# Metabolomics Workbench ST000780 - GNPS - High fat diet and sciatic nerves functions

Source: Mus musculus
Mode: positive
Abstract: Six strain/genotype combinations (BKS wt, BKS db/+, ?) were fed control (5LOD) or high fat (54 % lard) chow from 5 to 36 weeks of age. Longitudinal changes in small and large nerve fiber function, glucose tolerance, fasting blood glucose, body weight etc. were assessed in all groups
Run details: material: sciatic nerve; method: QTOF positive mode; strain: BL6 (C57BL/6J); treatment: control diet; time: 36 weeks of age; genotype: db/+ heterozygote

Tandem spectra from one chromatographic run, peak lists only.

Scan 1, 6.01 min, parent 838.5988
ProductMz:
653.5463 697.5156 780.5498 184.0730
height:
999 290 221 28

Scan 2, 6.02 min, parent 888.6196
ProductMz:
830.5603 703.5608 756.6234 184.0726 854.5838 754.6187 774.6263 628.5299 594.5742 789.5237
height:
999 195 121 96 90 52 41 26 24 22

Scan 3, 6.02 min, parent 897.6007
ProductMz:
703.5698 897.6021 184.0733
height:
999 214 176

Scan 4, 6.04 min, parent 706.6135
ProductMz:
184.0735 185.0763 186.0778 704.3165 688.5718 187.0815 125.0005
height:
999 275 235 33 33 31 26

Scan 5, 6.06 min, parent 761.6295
ProductMz:
703.5709 184.0732 185.0763 576.5013
height:
999 700 76 24

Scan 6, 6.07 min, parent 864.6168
ProductMz:
679.5629 806.5636 184.0734 339.2878
height:
999 415 40 28

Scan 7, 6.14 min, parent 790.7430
ProductMz:
369.3515 605.5425 404.3886 649.5149 604.5350 184.0730 603.5364 386.3772 790.7391
height:
999 347 326 76 49 35 28 22 20

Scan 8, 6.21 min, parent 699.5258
ProductMz:
682.4717 119.0859 120.0890 548.4005 681.4686 414.3267 562.3801
height:
999 242 70 56 29 23 22

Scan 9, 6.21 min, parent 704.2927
ProductMz:
184.0728 185.0758 282.2788 578.5154 686.5607 125.0007 702.3088
height:
999 134 70 34 34 22 20

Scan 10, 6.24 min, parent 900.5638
ProductMz:
706.5349 900.5610 184.0729 732.5534
height:
999 285 116 53

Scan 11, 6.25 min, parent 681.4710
ProductMz:
681.4696 119.0859 561.3790 543.3818 663.4527 299.6920
height:
999 236 19 8 8 6

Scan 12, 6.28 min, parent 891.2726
ProductMz:
891.2728 793.6545 706.5831 614.5585 792.6354 791.6446 606.5526 831.5075 59.0627 613.5591 630.6108 705.5820 874.5795 791.5472 264.2663 832.5903 184.0746 833.5773 790.6471 607.5360 630.5580 605.5370 810.6633 791.6624 790.6202 631.6017 629.6193 833.5524 792.6637 832.5673 631.5742 631.6309 614.5999 612.6290 265.2731 629.5948
height:
999 192 186 186 121 113 110 92 84 75 63 61 53 52 48 44 36 36 35 35 33 33 31 31 31 30 29 29 28 26 24 24 23 23 22 20

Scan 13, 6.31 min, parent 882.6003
ProductMz:
605.5483 882.5984 865.5739 184.0737
height:
999 423 134 47

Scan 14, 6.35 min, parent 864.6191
ProductMz:
806.5638 864.6099 184.0739 679.5602
height:
999 201 116 40

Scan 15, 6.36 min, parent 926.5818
ProductMz:
732.5494 926.5756 184.0735
height:
999 232 114

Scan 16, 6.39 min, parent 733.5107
ProductMz:
184.0743 185.0773 731.2037 125.0010 86.0983
height:
999 323 71 47 21

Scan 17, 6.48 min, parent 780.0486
ProductMz:
759.5681 758.5678 184.0729 760.5745 721.4746 597.4904 721.5594 605.5442 185.0776 733.5640 575.4974 594.5220 732.5474 720.5417 734.5569 734.5921 86.0971 146.9817 624.5167
height:
999 757 665 568 217 183 137 70 67 60 52 28 27 26 25 24 24 23 22

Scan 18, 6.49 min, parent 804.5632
ProductMz:
804.5527 605.5476 621.4796 745.4746 782.5670 184.0728 783.5743 619.5610 599.4983 746.5709 689.6414 717.5298
height:
999 390 132 114 44 39 31 31 16 11 10 9

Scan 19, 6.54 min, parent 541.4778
ProductMz:
523.4929 85.0303 285.2455
height:
999 604 369

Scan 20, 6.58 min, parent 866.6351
ProductMz:
808.5817 681.5793 184.0732
height:
999 510 110

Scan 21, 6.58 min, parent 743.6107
ProductMz:
602.5196 601.5182
height:
999 109

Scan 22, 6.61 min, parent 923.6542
ProductMz:
808.6630 906.6287 826.6718 646.6108 628.6011 888.6194 264.2693 664.6198 616.6021
height:
999 406 393 180 154 44 32 23 21

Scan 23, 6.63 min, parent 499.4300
ProductMz:
499.4242 422.4052 422.3885 422.4243 149.0755 131.0668 373.9744 345.9367 149.1736 380.3813 372.9694 78.0393
height:
999 176 123 67 56 33 28 27 18 14 14 6

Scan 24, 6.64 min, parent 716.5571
ProductMz:
716.5528 575.5023 184.0740 714.2787
height:
999 513 248 15

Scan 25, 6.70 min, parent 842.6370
ProductMz:
784.5801 657.5775 184.0732 701.5464
height:
999 186 119 23

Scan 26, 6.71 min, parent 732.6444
ProductMz:
184.0736 185.0765 714.5973 730.2549 125.0005 86.0982
height:
999 375 103 67 61 27

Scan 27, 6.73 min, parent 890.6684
ProductMz:
792.6675 810.6786 630.6163 264.2689 612.6057 648.6253 872.6285
height:
999 255 251 114 100 41 30

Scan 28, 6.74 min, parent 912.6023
ProductMz:
718.5709 912.5950 832.6590 184.0733
height:
999 248 127 110

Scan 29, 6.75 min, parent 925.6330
ProductMz:
793.6717 731.6032 891.6368 811.6822 631.6182 925.6279 184.0735 613.6101 792.6672 649.6301 908.6494 630.6144 264.2689 810.6731 873.6262 666.6391 648.6218 828.6852
height:
999 943 719 377 191 190 166 60 57 43 42 41 34 31 29 25 21 21

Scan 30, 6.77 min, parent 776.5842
ProductMz:
591.5688 386.2769 635.5318 387.2796 718.5717 385.2728 391.2784 390.2765 392.2822 184.0729 758.5402 634.5278 340.2936 339.2898 510.2893 509.2839 633.5264 774.0717 341.2942 352.2827 293.3039 508.2835 306.2882 292.2984
height:
999 950 858 652 595 504 420 277 225 177 79 69 61 59 59 55 43 36 32 26 25 24 23 23

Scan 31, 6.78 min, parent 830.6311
ProductMz:
772.5809 645.5787 184.0725 771.5020 731.6063 647.4863 647.5185 668.6395 734.5637 812.6761
height:
999 771 248 66 58 36 35 26 25 21

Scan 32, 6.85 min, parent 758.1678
ProductMz:
184.0730 756.5474 736.5654 734.5742 755.6050 185.0766 124.9996 737.5917 735.5729 733.6112 723.4957 755.5815 697.4839
height:
999 48 48 39 34 33 32 27 26 26 24 24 21

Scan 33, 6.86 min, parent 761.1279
ProductMz:
184.0731 185.0755 125.0003 758.1453 86.0982 184.9627 496.3376 759.1384
height:
999 113 96 49 45 33 29 28

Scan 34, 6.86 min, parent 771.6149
ProductMz:
760.5790 753.6005 184.0724 591.5500 573.5425 723.4871 630.5424 599.5018 761.5847 262.2512 561.5417 263.2558 577.5173 572.5324 590.5454 609.5577 629.5322 575.5592 762.5781 628.5236
height:
999 709 331 232 196 143 115 93 83 68 53 51 45 44 41 37 31 31 30 25

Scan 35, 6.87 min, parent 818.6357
ProductMz:
760.5804 633.5781 184.0731
height:
999 364 158

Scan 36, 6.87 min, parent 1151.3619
ProductMz:
782.5607 760.5787 1151.3552 783.5692 761.5851 184.0719 723.4847
height:
999 804 221 90 87 72 65

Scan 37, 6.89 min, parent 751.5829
ProductMz:
362.2774 361.2738 610.5253 390.2765 391.2796 388.2920 485.2839 387.2886 733.5322 484.2823 203.1795 609.5210 364.2608 292.2999 749.1298 293.3028 269.2260 365.2626 270.2297 204.1836 465.3164 464.3104 305.2831 119.0860 133.1018 306.2869
height:
999 910 774 626 553 136 113 97 90 74 59 56 48 46 41 38 38 35 33 28 27 27 24 24 23 20

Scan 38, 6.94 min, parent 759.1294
ProductMz:
184.0730 740.6003 741.6050 560.5374 578.5435 264.2680 561.5434 579.5541 548.5366 185.0753 577.5130 756.5428 757.5581 252.2701 250.2526 265.2711 278.2877 549.5448 734.5601 282.2741 124.9989 597.5742 735.5641 596.5527 605.5597 562.5447 314.3054
height:
999 911 501 468 457 350 187 167 88 81 61 58 58 56 50 48 45 42 38 36 34 28 27 26 23 22 21

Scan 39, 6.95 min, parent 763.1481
ProductMz:
184.0737 185.0763 186.0777 125.0004 760.1351 86.0974
height:
999 304 143 41 24 20

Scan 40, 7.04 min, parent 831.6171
ProductMz:
603.5306 744.5502 184.0740 813.6767 467.3595 646.5808 669.6546 601.5688 829.0003 810.5969 633.6331 265.2513 604.5374
height:
999 823 658 90 77 55 29 28 28 27 25 23 23
